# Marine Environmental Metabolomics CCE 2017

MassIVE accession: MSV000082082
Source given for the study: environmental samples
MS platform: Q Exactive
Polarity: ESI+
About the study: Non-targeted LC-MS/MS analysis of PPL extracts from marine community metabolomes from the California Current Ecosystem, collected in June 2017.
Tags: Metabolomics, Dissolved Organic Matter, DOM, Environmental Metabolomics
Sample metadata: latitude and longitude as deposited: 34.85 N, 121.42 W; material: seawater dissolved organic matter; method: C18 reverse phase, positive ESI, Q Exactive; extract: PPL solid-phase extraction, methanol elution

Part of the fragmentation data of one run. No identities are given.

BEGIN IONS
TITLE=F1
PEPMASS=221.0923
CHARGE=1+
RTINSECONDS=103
130.065 16
132.045 6
157.076 10
158.060 30
175.087 100
175.109 7
203.082 22
203.117 7
204.065 5
221.094 58
END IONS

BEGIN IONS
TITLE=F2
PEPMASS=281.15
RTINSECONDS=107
120.081 2
121.084 2
123.079 3
136.076 5
235.111 4
245.129 21
263.103 7
263.139 23
264.087 2
281.151 100
END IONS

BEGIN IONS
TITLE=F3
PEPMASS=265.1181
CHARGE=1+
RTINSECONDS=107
177.090 2
203.118 3
219.115 3
220.097 3
221.129 4
229.098 4
247.108 24
247.147 5
248.092 3
265.120 100
END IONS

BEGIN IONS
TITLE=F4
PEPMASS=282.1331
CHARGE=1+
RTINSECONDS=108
149.096 8
151.076 9
160.076 4
178.086 14
191.107 6
194.118 10
224.092 13
236.128 28
240.123 6
282.134 100
END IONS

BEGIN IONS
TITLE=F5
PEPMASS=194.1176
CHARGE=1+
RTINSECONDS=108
107.049 2
121.089 2
135.044 24
147.117 2
148.112 1
166.087 2
176.070 1
176.107 3
177.103 2
194.118 100
END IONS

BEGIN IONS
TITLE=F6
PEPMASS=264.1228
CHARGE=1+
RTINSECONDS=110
160.112 2
200.108 2
202.122 2
218.117 6
220.134 2
236.128 2
246.077 2
246.112 14
246.150 2
264.123 100
END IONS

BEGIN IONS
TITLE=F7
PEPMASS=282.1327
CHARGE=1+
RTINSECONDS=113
149.096 8
151.076 9
160.076 3
178.086 14
191.107 5
194.118 10
224.092 13
236.128 29
240.123 7
282.134 100
END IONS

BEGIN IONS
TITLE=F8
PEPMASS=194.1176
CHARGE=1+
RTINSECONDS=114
107.049 2
121.089 2
135.044 35
147.117 4
148.112 2
166.086 2
176.070 2
176.107 4
177.103 2
194.118 100
END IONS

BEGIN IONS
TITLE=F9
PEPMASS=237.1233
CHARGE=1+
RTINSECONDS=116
86.097 3
120.081 82
135.081 3
138.102 5
147.092 3
191.120 5
219.080 8
219.112 18
220.097 4
237.124 100
END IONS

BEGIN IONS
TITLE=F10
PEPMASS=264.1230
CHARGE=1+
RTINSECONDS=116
160.112 3
196.097 2
200.107 1
218.082 1
218.117 4
220.135 1
222.114 1
246.112 15
246.150 2
264.124 100
END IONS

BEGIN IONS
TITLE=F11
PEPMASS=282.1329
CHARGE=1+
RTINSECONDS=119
149.096 9
151.076 10
160.076 3
178.086 16
191.107 7
194.118 11
224.092 15
236.128 30
240.123 6
282.134 100
END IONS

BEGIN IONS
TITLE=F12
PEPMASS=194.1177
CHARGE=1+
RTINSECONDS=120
107.049 3
135.044 34
147.117 9
148.076 2
148.112 4
166.086 4
170.973 1
176.071 3
176.107 8
194.118 100
END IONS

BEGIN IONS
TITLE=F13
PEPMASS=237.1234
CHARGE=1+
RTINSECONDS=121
120.081 25
122.060 3
140.070 3
178.087 3
191.121 5
192.102 2
219.080 6
219.113 19
220.097 5
237.124 100
END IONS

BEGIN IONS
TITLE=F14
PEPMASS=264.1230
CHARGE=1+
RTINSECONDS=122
160.112 4
190.087 1
218.118 5
220.134 1
222.113 2
228.102 2
246.076 1
246.112 11
246.150 1
264.123 100
END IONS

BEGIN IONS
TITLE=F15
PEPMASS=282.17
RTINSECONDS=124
149.096 12
151.076 11
178.086 19
191.107 8
194.118 14
224.092 18
236.128 35
240.123 7
246.131 6
282.170 100
END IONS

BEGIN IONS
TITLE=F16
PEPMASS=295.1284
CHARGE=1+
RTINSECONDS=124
138.091 5
179.057 7
233.129 7
249.123 5
259.107 8
277.082 5
277.118 32
277.153 6
278.102 6
295.129 100
END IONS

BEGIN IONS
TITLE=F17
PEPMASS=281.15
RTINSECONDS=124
136.062 2
136.076 11
162.041 2
221.093 3
235.111 2
245.129 24
263.103 5
263.139 21
264.122 2
281.149 100
END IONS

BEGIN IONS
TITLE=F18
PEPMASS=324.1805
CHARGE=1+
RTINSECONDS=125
163.062 31
260.093 2
264.159 2
278.104 2
279.108 1
306.100 4
306.145 3
306.171 2
307.129 2
324.181 100
END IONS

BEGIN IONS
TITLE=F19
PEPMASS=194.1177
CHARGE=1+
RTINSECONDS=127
107.049 3
135.044 35
148.076 2
148.112 5
149.071 1
166.087 2
170.974 1
176.071 3
176.107 14
194.118 100
END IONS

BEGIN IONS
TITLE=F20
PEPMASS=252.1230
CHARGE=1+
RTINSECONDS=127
86.097 5
152.071 7
162.091 5
164.143 4
178.086 29
206.082 11
206.117 5
234.078 9
234.113 100
252.124 77
END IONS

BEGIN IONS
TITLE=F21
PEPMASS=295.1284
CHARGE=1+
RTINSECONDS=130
86.097 5
231.116 6
232.098 5
233.129 8
249.124 7
259.107 8
277.082 5
277.118 30
278.101 5
295.129 100
END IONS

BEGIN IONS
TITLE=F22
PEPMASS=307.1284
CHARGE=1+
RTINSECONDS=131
219.113 2
243.112 4
245.129 6
246.113 2
261.122 5
263.139 4
289.080 3
289.118 21
289.152 4
307.130 100
END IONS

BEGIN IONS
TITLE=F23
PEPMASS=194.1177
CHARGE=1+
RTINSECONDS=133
86.096 2
107.049 3
124.051 2
135.044 40
148.112 3
166.087 2
170.974 2
176.071 3
176.107 15
194.117 100
END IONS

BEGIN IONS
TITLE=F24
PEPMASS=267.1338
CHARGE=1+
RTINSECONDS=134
175.075 4
179.082 4
203.121 4
221.131 10
222.112 4
231.115 7
249.089 7
249.124 36
250.107 7
267.134 100
END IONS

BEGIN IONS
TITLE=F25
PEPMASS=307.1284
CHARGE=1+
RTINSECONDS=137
122.071 4
245.129 7
247.109 3
261.121 4
263.139 6
289.083 3
289.118 23
289.154 4
290.103 4
307.130 100
END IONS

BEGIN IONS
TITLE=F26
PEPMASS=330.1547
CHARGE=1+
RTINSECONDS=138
148.061 26
200.092 24
202.123 30
217.119 24
220.133 22
248.128 72
266.139 77
276.123 21
294.134 56
312.144 100
END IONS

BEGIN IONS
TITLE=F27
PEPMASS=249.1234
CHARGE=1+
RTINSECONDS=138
189.103 2
203.120 7
205.134 3
214.123 3
221.131 2
231.076 3
231.113 31
231.150 34
232.097 2
249.124 100
END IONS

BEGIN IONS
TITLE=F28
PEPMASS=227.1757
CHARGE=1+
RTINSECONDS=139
79.055 1
96.081 19
97.065 1
113.107 3
114.091 14
115.075 1
209.165 23
227.176 100
END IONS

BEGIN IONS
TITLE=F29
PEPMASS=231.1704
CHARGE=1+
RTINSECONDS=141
86.097 100
118.086 3
132.102 5
185.165 6
231.171 8
END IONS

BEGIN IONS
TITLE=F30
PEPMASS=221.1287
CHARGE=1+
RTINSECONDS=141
146.084 3
147.080 2
164.095 2
175.087 2
175.124 12
193.061 3
193.134 6
203.084 4
203.118 27
221.129 100
END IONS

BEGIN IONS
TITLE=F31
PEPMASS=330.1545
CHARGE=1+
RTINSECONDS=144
148.061 32
200.092 21
202.123 36
220.134 26
248.128 84
266.139 88
276.123 23
294.133 57
312.144 100
330.153 53
END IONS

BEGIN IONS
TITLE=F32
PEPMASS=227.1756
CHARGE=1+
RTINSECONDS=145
79.054 2
96.081 20
97.065 1
113.107 4
114.091 14
115.075 1
209.165 23
210.149 1
227.176 100
END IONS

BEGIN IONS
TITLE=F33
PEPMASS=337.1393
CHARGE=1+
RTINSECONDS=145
261.125 5
273.119 7
275.139 6
291.132 7
293.149 5
301.115 8
319.091 8
319.129 32
320.111 6
337.140 100
END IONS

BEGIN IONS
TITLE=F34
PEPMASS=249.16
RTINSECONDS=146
127.076 3
188.144 5
203.120 7
205.134 5
214.123 9
231.043 5
231.081 6
231.113 25
231.150 100
249.159 83
END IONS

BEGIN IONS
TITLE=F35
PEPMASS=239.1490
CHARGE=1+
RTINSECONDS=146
89.060 100
107.070 3
126.092 3
133.086 41
151.097 3
177.113 4
193.099 2
195.124 2
221.130 3
END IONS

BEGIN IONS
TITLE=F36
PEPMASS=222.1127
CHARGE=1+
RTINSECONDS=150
135.044 8
147.068 9
148.076 3
161.084 6
176.107 50
194.118 4
204.063 3
204.102 64
204.139 4
222.113 100
END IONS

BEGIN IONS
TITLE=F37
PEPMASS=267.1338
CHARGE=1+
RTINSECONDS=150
120.081 14
166.087 22
175.075 6
204.103 6
221.130 11
231.113 10
249.089 9
249.124 33
250.108 6
267.135 100
END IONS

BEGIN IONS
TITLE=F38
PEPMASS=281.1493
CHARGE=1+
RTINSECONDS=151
124.076 3
208.134 4
220.134 3
227.119 4
235.108 2
245.129 22
263.103 7
263.139 23
264.122 2
281.150 100
END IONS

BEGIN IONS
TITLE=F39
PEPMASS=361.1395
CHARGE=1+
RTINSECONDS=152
86.097 4
133.101 2
279.086 1
301.117 1
315.130 2
319.129 5
325.117 2
343.129 25
343.164 2
361.140 100
END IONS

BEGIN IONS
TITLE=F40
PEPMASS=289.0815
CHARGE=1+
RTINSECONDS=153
137.107 3
155.118 14
184.076 10
188.071 5
209.071 3
227.082 17
245.093 3
271.072 100
271.103 4
289.083 98
END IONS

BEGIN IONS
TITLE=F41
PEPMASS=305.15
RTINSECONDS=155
151.075 3
207.138 6
255.150 5
259.101 3
259.144 40
261.122 3
273.160 9
287.102 7
287.136 7
305.151 100
END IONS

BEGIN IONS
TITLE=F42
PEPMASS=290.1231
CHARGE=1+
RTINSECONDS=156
84.045 4
96.045 6
98.060 6
126.055 17
138.055 100
144.066 19
168.066 16
186.077 11
246.112 5
272.128 3
END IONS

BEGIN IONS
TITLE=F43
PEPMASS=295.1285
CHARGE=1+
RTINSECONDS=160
86.097 100
120.081 13
136.076 7
166.087 11
182.082 10
231.116 11
249.124 12
277.118 34
277.154 7
295.130 58
END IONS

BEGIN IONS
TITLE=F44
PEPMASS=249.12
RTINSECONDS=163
161.080 4
178.106 2
188.094 4
203.120 9
216.090 7
231.113 100
231.151 4
232.097 4
249.124 92
END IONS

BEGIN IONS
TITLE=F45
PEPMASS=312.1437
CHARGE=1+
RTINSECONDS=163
202.123 23
220.081 29
248.128 59
266.103 21
266.139 57
276.086 23
276.123 26
294.098 50
294.134 71
312.146 100
END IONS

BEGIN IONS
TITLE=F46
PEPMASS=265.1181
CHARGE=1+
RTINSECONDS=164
86.097 5
203.119 5
219.117 7
221.129 12
229.098 25
247.108 58
247.145 17
248.092 13
248.128 5
265.119 100
END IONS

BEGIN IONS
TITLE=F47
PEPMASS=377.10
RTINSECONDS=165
243.078 10
245.093 6
271.071 59
281.056 18
299.066 100
331.126 5
341.077 7
359.082 10
359.119 9
359.164 8
END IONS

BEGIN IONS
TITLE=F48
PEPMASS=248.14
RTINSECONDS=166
132.081 4
159.092 26
160.076 100
177.103 52
201.103 10
219.113 13
230.129 8
231.113 4
248.139 50
END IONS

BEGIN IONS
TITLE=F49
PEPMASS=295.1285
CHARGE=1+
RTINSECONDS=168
86.097 100
136.076 11
165.055 8
182.082 17
249.123 12
277.082 6
277.118 30
277.155 8
278.103 6
295.129 64
END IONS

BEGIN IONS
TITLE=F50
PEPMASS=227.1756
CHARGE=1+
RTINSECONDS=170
83.086 4
100.112 100
139.087 2
166.086 3
181.086 2
209.165 30
210.076 3
227.176 42
END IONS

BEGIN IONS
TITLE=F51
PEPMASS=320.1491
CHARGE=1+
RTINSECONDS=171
202.123 8
202.159 4
230.118 2
230.154 67
240.138 5
258.149 26
276.159 10
302.113 3
302.142 3
320.150 100
END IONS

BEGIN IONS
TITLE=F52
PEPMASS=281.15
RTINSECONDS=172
119.086 2
147.092 21
189.090 3
192.103 2
217.087 2
249.094 2
263.103 6
263.139 10
264.122 2
281.149 100
END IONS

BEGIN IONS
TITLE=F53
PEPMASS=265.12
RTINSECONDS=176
120.081 100
203.119 8
219.116 12
219.150 9
229.135 9
237.124 10
247.108 39
247.145 39
248.129 6
265.119 88
END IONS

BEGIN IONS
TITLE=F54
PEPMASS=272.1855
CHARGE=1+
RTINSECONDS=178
121.065 5
128.107 11
140.107 7
154.123 10
172.134 12
208.097 7
236.165 12
254.104 6
254.175 40
272.186 100
END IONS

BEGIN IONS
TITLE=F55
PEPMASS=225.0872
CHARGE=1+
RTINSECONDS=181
133.076 4
147.055 2
161.071 19
163.033 7
179.082 16
180.089 5
181.076 5
189.066 3
207.077 31
225.087 100
END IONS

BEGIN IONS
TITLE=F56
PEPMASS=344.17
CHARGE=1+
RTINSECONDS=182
116.071 24
162.077 23
202.123 42
248.128 25
262.144 30
266.139 21
280.154 49
308.150 21
326.123 21
326.160 100
END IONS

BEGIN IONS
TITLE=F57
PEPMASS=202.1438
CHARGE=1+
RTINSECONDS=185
81.070 51
93.070 43
121.101 100
123.117 35
148.112 45
149.096 57
166.123 57
167.107 34
184.133 54
202.144 100
END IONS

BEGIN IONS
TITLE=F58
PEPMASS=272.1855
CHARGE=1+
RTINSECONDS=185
100.076 6
121.065 6
140.107 9
154.123 12
172.133 15
208.097 4
210.185 5
236.165 8
254.175 43
272.187 100
END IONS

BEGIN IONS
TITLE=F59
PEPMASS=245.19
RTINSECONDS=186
86.097 100
132.102 3
199.181 2
227.082 13
245.187 4
END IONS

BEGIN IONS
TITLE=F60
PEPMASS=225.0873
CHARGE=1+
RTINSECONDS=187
124.076 15
154.159 13
161.072 13
164.071 67
179.083 11
180.103 9
207.077 75
207.116 14
208.060 9
225.088 100
END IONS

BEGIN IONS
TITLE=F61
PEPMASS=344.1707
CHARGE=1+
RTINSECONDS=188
89.060 50
133.086 39
202.123 33
248.128 23
262.144 25
266.139 21
280.155 45
309.097 24
326.123 22
326.160 100
END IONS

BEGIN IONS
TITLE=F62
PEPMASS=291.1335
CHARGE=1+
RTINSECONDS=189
157.102 4
231.113 53
245.128 6
246.113 4
259.108 34
273.086 6
273.123 19
273.159 4
274.107 4
291.134 100
END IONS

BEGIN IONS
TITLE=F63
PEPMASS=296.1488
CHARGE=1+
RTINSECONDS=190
149.096 15
165.091 16
191.107 9
192.102 10
208.134 11
238.108 9
250.108 7
250.144 27
278.103 9
296.150 100
END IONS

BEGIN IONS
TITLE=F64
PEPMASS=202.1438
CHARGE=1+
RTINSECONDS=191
81.070 56
86.097 49
93.070 39
121.101 100
148.112 46
149.096 51
166.123 76
167.107 35
184.133 81
202.144 99
END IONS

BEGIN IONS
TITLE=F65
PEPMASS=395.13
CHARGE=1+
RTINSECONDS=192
243.102 27
257.117 31
285.112 46
303.125 25
313.108 42
331.120 61
349.133 41
359.114 45
377.128 100
377.170 33
END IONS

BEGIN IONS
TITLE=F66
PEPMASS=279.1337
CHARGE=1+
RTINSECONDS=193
147.092 100
173.096 2
203.118 10
218.119 2
233.128 4
234.113 3
247.108 25
261.123 10
262.108 3
279.134 35
END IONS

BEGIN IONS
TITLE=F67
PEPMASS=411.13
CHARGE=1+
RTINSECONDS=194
283.096 54
285.113 49
301.108 64
329.102 82
347.115 100
375.106 81
375.157 51
393.115 99
393.173 51
411.133 85
END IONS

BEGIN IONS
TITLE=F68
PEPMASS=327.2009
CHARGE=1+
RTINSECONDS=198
89.060 35
175.075 35
189.091 42
203.107 34
217.086 47
263.088 47
281.159 54
309.095 44
309.151 51
327.200 100
END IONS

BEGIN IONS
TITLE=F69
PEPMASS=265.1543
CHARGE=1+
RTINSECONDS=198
120.081 33
124.076 6
166.086 46
206.118 8
219.102 6
233.093 7
247.107 13
247.145 17
248.092 7
265.156 100
END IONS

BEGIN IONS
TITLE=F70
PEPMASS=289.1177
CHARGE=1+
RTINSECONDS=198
173.096 2
197.109 3
210.078 3
243.111 2
244.097 2
245.129 13
271.108 59
271.140 3
272.091 2
289.119 100
END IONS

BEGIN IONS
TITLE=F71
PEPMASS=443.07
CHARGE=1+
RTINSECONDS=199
185.092 51
186.100 9
198.100 9
198.962 49
244.105 28
245.113 100
343.118 7
361.128 7
389.124 7
443.067 30
END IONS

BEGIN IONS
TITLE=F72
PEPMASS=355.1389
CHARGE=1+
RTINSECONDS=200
203.107 61
245.118 68
273.113 94
291.087 56
291.124 88
309.098 58
319.120 95
337.094 62
337.135 100
355.141 85
END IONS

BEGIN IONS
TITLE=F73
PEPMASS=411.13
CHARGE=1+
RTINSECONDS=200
255.101 62
301.107 81
319.119 51
329.103 70
347.115 97
365.124 66
375.105 91
393.116 100
393.164 52
411.131 87
END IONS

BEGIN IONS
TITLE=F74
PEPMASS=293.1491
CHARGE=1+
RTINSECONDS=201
138.091 8
150.092 6
233.131 8
247.146 7
258.112 10
261.123 7
275.103 9
275.139 43
276.122 10
293.150 100
END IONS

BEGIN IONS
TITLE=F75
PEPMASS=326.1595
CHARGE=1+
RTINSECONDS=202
88.039 23
94.065 11
95.086 12
140.071 10
186.076 7
216.139 7
234.149 9
280.154 100
308.149 9
326.160 94
END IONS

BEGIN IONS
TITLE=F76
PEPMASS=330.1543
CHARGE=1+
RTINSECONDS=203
75.044 11
82.029 5
93.070 60
100.039 46
111.081 10
118.050 14
120.081 6
121.101 47
146.045 28
164.056 100
END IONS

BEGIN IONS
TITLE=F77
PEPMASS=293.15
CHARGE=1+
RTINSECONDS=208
187.111 4
247.144 9
248.128 10
249.160 6
257.130 4
261.124 6
275.102 7
275.139 27
276.123 5
293.150 100
END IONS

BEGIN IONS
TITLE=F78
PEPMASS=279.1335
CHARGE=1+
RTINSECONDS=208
145.101 6
163.087 100
173.096 6
181.098 5
234.112 7
247.107 8
261.122 16
261.158 6
262.107 6
279.134 73
END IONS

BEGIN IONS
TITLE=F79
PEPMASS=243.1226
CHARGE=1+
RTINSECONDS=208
119.086 27
137.096 100
147.081 20
161.096 18
165.091 70
179.107 24
183.102 91
189.091 15
207.102 48
243.123 42
END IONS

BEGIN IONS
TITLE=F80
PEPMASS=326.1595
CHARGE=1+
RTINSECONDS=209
88.039 20
94.065 8
95.086 10
140.071 8
234.149 7
262.144 7
266.139 7
280.154 83
308.149 10
326.160 100
END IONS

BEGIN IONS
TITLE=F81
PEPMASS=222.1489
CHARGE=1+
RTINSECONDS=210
99.044 6
108.081 13
122.096 6
150.091 28
176.107 7
179.107 6
194.154 5
204.102 6
204.138 14
222.149 100
END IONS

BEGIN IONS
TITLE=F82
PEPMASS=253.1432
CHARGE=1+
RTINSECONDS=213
147.081 14
161.096 15
165.091 14
189.090 16
190.086 14
207.100 18
235.097 17
235.144 14
236.092 13
253.145 100
END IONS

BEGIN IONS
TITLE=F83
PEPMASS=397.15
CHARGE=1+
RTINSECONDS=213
269.117 48
273.113 51
287.128 63
315.123 90
333.098 65
333.134 83
361.132 69
379.104 51
379.146 100
397.150 84
END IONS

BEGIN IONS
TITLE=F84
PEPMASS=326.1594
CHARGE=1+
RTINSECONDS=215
88.039 19
183.113 14
258.133 8
262.109 9
262.144 13
266.138 23
280.154 54
308.113 18
308.149 25
326.160 100
END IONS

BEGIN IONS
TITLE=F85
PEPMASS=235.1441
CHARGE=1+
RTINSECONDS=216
133.101 5
145.101 4
147.081 6
161.096 6
175.074 4
189.091 9
189.126 4
203.118 100
217.136 14
235.145 95
END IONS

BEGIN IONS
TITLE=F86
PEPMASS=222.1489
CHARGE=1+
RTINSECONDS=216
99.044 4
106.065 4
108.081 12
122.096 5
150.091 24
179.107 5
194.154 5
204.102 6
204.138 11
222.149 100
END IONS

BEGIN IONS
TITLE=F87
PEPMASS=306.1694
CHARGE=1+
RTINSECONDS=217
96.081 9
228.138 6
256.133 9
260.165 5
262.180 5
274.034 9
274.144 15
288.126 4
288.160 14
306.170 100
END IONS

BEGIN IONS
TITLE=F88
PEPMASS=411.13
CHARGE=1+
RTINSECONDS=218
301.107 61
329.102 70
329.139 68
347.114 100
357.135 49
365.125 57
375.102 75
375.152 54
393.114 100
393.169 74
END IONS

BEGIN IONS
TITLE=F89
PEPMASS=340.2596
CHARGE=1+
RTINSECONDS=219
96.081 23
113.107 11
114.091 25
209.165 55
226.192 7
227.176 24
228.159 2
322.249 100
340.259 87
END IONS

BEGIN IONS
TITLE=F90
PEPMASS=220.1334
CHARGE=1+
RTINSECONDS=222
117.070 9
128.071 11
143.086 3
160.112 96
192.015 2
202.123 3
220.134 100
END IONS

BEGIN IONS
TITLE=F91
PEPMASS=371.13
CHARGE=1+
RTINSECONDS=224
201.091 47
215.107 50
243.101 47
247.096 44
261.112 70
289.107 100
307.118 96
317.102 57
335.113 76
353.119 72
END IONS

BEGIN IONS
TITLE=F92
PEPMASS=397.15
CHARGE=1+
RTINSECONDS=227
227.106 51
273.113 50
287.128 75
315.122 100
333.097 49
333.134 96
343.119 51
361.130 99
379.143 97
397.151 85
END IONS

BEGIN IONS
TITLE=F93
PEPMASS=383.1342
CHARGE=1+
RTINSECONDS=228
227.107 53
229.122 53
273.112 67
291.123 46
301.107 89
301.143 45
319.118 97
337.130 52
347.114 76
365.124 100
END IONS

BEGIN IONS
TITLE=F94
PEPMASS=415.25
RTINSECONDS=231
86.097 45
89.060 54
171.149 91
199.144 100
217.155 76
287.128 49
315.122 47
333.133 68
351.148 50
379.141 56
END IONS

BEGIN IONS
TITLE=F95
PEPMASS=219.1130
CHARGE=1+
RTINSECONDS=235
132.081 5
159.092 64
160.076 100
173.095 3
177.068 3
177.102 37
201.103 17
201.140 7
202.086 10
219.114 21
END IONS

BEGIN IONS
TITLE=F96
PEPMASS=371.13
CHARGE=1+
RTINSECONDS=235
205.086 51
215.107 53
243.102 46
247.096 46
261.112 79
271.097 52
289.107 100
307.117 96
335.114 95
353.121 69
END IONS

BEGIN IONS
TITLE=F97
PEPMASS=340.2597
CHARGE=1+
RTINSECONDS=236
87.044 14
100.112 30
114.091 8
196.170 11
209.165 7
213.196 30
226.192 7
322.130 8
322.249 70
340.261 100
END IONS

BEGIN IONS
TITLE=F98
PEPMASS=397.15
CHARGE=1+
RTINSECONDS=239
227.107 57
245.117 53
269.117 58
287.127 71
315.122 91
333.134 100
343.119 55
361.130 89
379.143 99
397.147 69
END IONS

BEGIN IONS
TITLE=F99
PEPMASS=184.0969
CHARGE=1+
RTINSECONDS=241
96.081 2
110.060 5
122.097 3
124.076 100
138.091 23
166.086 28
166.123 2
184.097 60
END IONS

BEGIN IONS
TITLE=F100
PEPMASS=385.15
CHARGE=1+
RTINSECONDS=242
215.107 62
229.122 61
257.117 87
275.128 70
303.122 100
321.097 72
321.134 92
331.118 87
349.130 94
367.140 81
END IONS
